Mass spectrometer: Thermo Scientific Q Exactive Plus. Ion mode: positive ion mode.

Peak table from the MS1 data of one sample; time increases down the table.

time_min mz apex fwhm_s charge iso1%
13.06 639.4463 4.5e5 4 2 77
13.07 411.3571 3.5e6 3 1 24
13.07 299.2575 2.7e6 3 - -
13.07 339.2503 2.1e6 3 1 23
13.07 281.2469 1.7e6 3 - -
13.07 205.0167 1.0e6 24 - -
13.07 317.2679 9.6e5 4 - -
13.07 356.3515 7.5e5 3 - -
13.07 483.3067 5.8e5 4 1 48
13.09 355.2623 2.4e6 3 1 25
13.09 110.5214 1.9e6 24 - -
13.09 520.3382 1.8e6 3 1 29
13.09 408.3097 1.4e6 3 - -
13.09 328.3201 9.2e5 5 1 20
13.09 322.2581 8.3e5 3 - -
13.09 443.3144 6.5e5 3 - -
13.09 199.1686 5.7e5 4 - -
13.09 617.4329 5.4e5 5 2 58
13.09 486.2288 4.4e5 2 - -
13.09 413.2652 4.3e5 4 - -
13.10 410.3101 2.0e6 5 - -
13.10 366.2841 1.6e6 3 1 20
13.10 454.3361 1.3e6 2 - -
13.10 498.3620 7.4e5 3 - -
13.10 595.4200 7.2e5 3 2 58
13.10 444.3673 5.7e5 4 - -
13.10 284.2941 5.5e5 6 - -
13.10 349.2577 4.3e5 3 - -
13.11 112.0176 3.0e6 25 - -
13.11 293.2104 1.4e6 5 1 20
13.11 311.2210 1.2e6 5 1 20
13.11 573.4068 6.3e5 5 2 64
13.11 347.2185 5.8e5 3 1 21
13.13 551.3933 8.5e5 5 2 52
13.13 111.5216 7.4e5 23 - -
13.13 455.3513 4.7e5 4 - -
13.14 327.2521 1.2e6 3 - -
13.14 529.3801 9.5e5 5 2 48
13.14 349.2339 5.3e5 2 - -
13.15 211.6025 1.2e6 3 - -
13.15 507.3672 9.2e5 6 2 57
13.15 256.6238 9.0e5 3 2 26
13.15 437.1922 7.5e5 4 - -
13.15 394.2765 7.2e5 2 - -
13.15 155.9738 5.5e5 3 - -
13.15 439.2765 5.2e5 5 - -
13.15 421.3387 4.5e5 4 - -
13.17 512.3411 3.7e6 4 1 30
13.17 600.4299 2.6e6 5 1 31
13.17 325.2365 1.3e6 3 - -
13.17 243.2313 6.2e5 3 - -
13.18 144.9818 3.6e6 52 - -
13.18 672.4873 1.3e6 6 1 35
13.18 485.3542 1.2e6 6 2 57
13.19 463.3413 1.2e6 5 2 45
13.19 584.3989 1.1e6 5 1 32
13.19 311.1667 1.1e6 2 - -
13.19 311.2209 7.6e5 4 - -
13.19 328.2475 6.0e5 4 - -
13.19 466.3513 5.7e5 3 - -
13.21 285.2418 2.6e6 3 1 17
13.21 190.5974 1.6e6 3 2 18
13.21 307.2238 1.4e6 3 1 15
13.21 385.1662 1.0e6 3 1 17
13.21 293.2105 9.5e5 5 1 18
13.21 333.2028 9.1e5 5 1 24
13.21 365.3195 7.9e5 3 1 32
13.21 441.3282 7.7e5 5 2 44
13.21 408.2922 6.9e5 3 - -
13.21 87.0439 5.8e5 3 - -
13.21 339.1610 5.4e5 3 - -
13.21 580.3960 5.0e5 4 2 50
13.21 330.3360 4.6e5 4 - -
13.22 415.3197 3.9e6 3 1 32
13.22 397.3093 1.1e6 3 1 30
13.22 419.3510 5.9e5 6 1 28
13.22 473.3228 5.8e5 3 - -
13.22 558.3835 4.9e5 4 2 57
13.23 279.2314 3.9e6 4 1 20
13.23 536.3701 5.4e5 4 2 61
13.23 351.1611 4.7e5 2 - -
13.25 439.3561 2.4e6 4 1 34
13.25 291.1948 1.2e6 3 - -
13.25 276.1590 1.0e6 3 - -
13.25 326.6916 6.9e5 2 - -
13.25 331.2836 5.2e5 3 - -
13.25 438.3054 4.6e5 3 - -
13.25 298.3099 4.5e5 5 - -
13.26 746.5238 6.1e5 9 1 47
13.26 658.4359 5.5e5 11 1 37
13.26 514.3573 5.4e5 5 2 50
13.27 231.2103 2.8e6 5 1 17
13.27 135.1165 2.0e6 6 1 9
13.27 381.1713 1.6e6 4 - -
13.27 149.1322 1.6e6 5 - -
13.27 344.2787 1.5e6 3 - -
13.27 95.0852 1.2e6 6 - -
13.27 584.3620 7.5e5 4 1 37
13.27 492.3441 5.5e5 5 2 50
13.27 672.4512 4.3e5 9 1 34
13.27 197.0003 4.3e5 4 - -
13.28 470.3311 5.7e5 5 2 43
13.30 327.2523 2.8e6 6 1 19
13.30 454.2916 2.4e6 3 1 20
13.30 211.6026 2.1e6 6 2 21
13.30 196.1511 1.1e6 3 - -
13.30 109.1009 9.4e5 6 - -
13.30 354.2118 9.0e5 4 2 45
13.30 556.4026 8.2e5 5 1 29
13.30 121.1009 7.6e5 6 - -
13.30 191.0894 6.6e5 5 - -
13.30 427.1766 6.0e5 4 - -
13.30 598.4145 5.5e5 5 1 26
13.30 81.0698 4.8e5 6 - -
13.31 732.5449 3.8e6 7 1 39
13.31 237.2209 3.5e6 3 1 18
13.31 291.2313 1.3e6 3 - -
13.31 368.1875 1.3e6 3 - -
13.31 219.2104 6.2e5 3 - -
13.31 715.5186 6.1e5 7 1 41
13.31 649.4118 5.5e5 6 1 40
13.31 334.2733 5.3e5 3 - -
13.32 556.3680 2.5e6 4 1 30
13.32 512.3780 1.5e6 5 1 25
13.32 627.4299 5.6e5 6 1 35
13.32 737.5005 5.0e5 7 1 41
13.34 468.3521 2.5e6 3 1 23
13.34 643.1407 2.2e6 3 1 37
13.34 621.1588 1.9e6 2 1 32
13.34 410.3103 8.1e5 2 - -
13.34 366.2844 7.5e5 2 - -
13.34 438.3568 7.1e5 3 - -
13.34 322.2582 6.5e5 2 - -
13.34 454.3365 5.7e5 3 - -
13.34 385.3092 5.5e5 3 - -
13.34 624.4413 5.1e5 6 2 64
13.35 424.3259 3.4e6 3 1 21
13.35 429.2815 6.2e5 2 - -
13.35 602.4280 5.4e5 6 2 75
13.35 687.1667 4.4e5 3 - -
13.35 213.1843 4.3e5 4 - -
13.36 380.2999 2.0e6 3 1 21
13.36 454.3880 7.0e5 3 - -
13.36 358.3672 6.8e5 5 1 26
13.36 363.2734 6.4e5 3 - -
13.36 336.2738 5.0e5 4 - -
13.36 385.2554 4.9e5 3 - -
13.38 312.2526 9.8e5 5 1 18
13.38 580.4149 7.5e5 6 2 48
13.38 263.6320 7.2e5 3 2 21
13.38 534.4503 4.5e5 4 - -
13.39 558.4016 8.2e5 5 2 63
13.39 453.2923 6.8e5 5 - -
13.39 297.2419 5.5e5 5 - -
13.40 95.0850 1.7e6 3 - -
13.40 536.3881 9.5e5 5 2 73
13.40 413.3727 5.4e5 3 - -
13.40 413.2999 4.3e5 4 - -
13.42 387.1817 2.3e6 5 1 22
13.42 600.4668 1.9e6 2 - -
13.42 101.0593 1.1e6 2 - -
13.42 514.3751 1.1e6 6 2 51
13.42 311.1633 9.0e5 3 - -
13.42 213.1185 8.3e5 5 2 39
13.42 540.5333 8.2e5 51 - -
13.42 471.3386 7.8e5 3 - -
13.42 361.2339 6.8e5 3 - -
13.42 313.2193 5.5e5 3 2 49
13.42 505.8620 5.0e5 5 2 70
13.42 698.4310 4.3e5 4 - -
13.43 151.1477 3.9e6 3 - -
13.43 570.3832 3.9e6 4 1 29
13.43 149.1321 3.7e6 3 1 12
13.43 191.6050 3.5e6 5 2 17
13.43 658.4717 2.5e6 5 1 35
13.43 118.0647 2.4e6 3 - -
13.43 212.1184 2.2e6 5 2 21
13.43 163.1477 2.1e6 3 - -
13.43 97.1008 2.0e6 3 - -
13.43 87.0437 1.9e6 2 - -
13.43 315.2173 1.8e6 4 2 32
13.43 111.1165 1.7e6 3 - -
13.43 193.1945 1.6e6 3 - -
13.43 177.1633 1.5e6 3 - -
13.43 93.0695 1.4e6 3 - -
13.43 91.0539 1.3e6 3 - -
13.43 449.3256 1.3e6 4 2 39
13.43 730.5290 1.3e6 6 1 43
13.43 207.2102 1.1e6 3 - -
13.43 191.1788 1.0e6 3 - -
13.43 83.0855 1.0e6 2 - -
13.43 107.0851 1.0e6 3 - -
13.43 673.4314 8.1e5 3 - -
13.43 316.2143 6.5e5 3 2 46
13.43 96.0885 6.3e5 3 - -
13.43 165.1634 6.3e5 3 - -
13.43 179.1790 6.1e5 3 - -
13.43 459.3421 6.1e5 3 - -
13.43 97.0645 5.3e5 3 - -
13.43 192.6053 5.3e5 5 - -
